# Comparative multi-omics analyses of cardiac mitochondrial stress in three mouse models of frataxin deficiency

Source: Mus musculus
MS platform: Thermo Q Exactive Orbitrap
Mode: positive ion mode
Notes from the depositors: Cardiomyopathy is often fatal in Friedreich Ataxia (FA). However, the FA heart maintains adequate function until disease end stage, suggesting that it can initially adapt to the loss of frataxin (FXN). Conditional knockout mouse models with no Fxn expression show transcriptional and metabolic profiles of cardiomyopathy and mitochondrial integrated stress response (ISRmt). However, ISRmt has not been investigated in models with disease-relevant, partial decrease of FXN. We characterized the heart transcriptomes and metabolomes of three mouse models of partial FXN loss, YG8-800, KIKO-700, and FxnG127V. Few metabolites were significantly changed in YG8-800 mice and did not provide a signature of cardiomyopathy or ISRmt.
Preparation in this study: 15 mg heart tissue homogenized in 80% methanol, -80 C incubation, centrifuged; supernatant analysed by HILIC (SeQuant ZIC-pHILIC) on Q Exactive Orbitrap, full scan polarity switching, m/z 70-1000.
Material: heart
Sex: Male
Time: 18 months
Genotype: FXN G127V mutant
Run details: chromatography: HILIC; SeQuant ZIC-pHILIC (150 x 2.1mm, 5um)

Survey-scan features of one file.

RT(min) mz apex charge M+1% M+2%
7.33 179.082 2.7e4 - - -
7.36 133.072 1.3e5 - - -
7.36 270.131 1.3e5 - - -
7.36 249.147 1.2e5 - - -
7.36 504.155 5.4e4 - - -
7.36 349.029 3.7e4 - - -
7.36 520.133 3.3e4 - - -
7.36 224.128 3.0e4 - - -
7.36 203.126 2.9e4 - - -
7.36 368.060 2.6e4 - - -
7.36 81.046 2.3e4 - - -
7.38 132.107 6.3e4 - - -
7.38 117.066 4.7e4 - - -
7.38 430.064 3.9e4 - - -
7.38 114.070 3.5e4 - - -
7.38 229.139 3.2e4 - - -
7.38 227.061 2.3e4 - - -
7.40 430.157 2.1e5 1 18 -
7.40 212.128 1.4e5 - - -
7.40 255.119 1.3e5 - - -
7.40 108.081 5.9e4 - - -
7.40 132.098 5.6e4 - - -
7.40 132.097 5.5e4 - - -
7.40 174.124 4.4e4 - - -
7.40 263.031 3.6e4 - - -
7.40 200.034 3.1e4 - - -
7.40 140.070 3.0e4 - - -
7.40 174.076 2.9e4 - - -
7.40 108.068 2.6e4 - - -
7.42 271.097 8.1e4 - - -
7.42 171.028 6.0e4 - - -
7.42 207.124 2.9e4 - - -
7.42 164.092 2.8e4 - - -
7.44 293.079 7.6e4 - - -
7.44 277.101 7.3e4 - - -
7.44 730.167 4.7e4 - - -
7.44 318.078 4.6e4 - - -
7.44 132.106 4.4e4 - - -
7.44 334.055 3.6e4 - - -
7.44 236.074 2.8e4 - - -
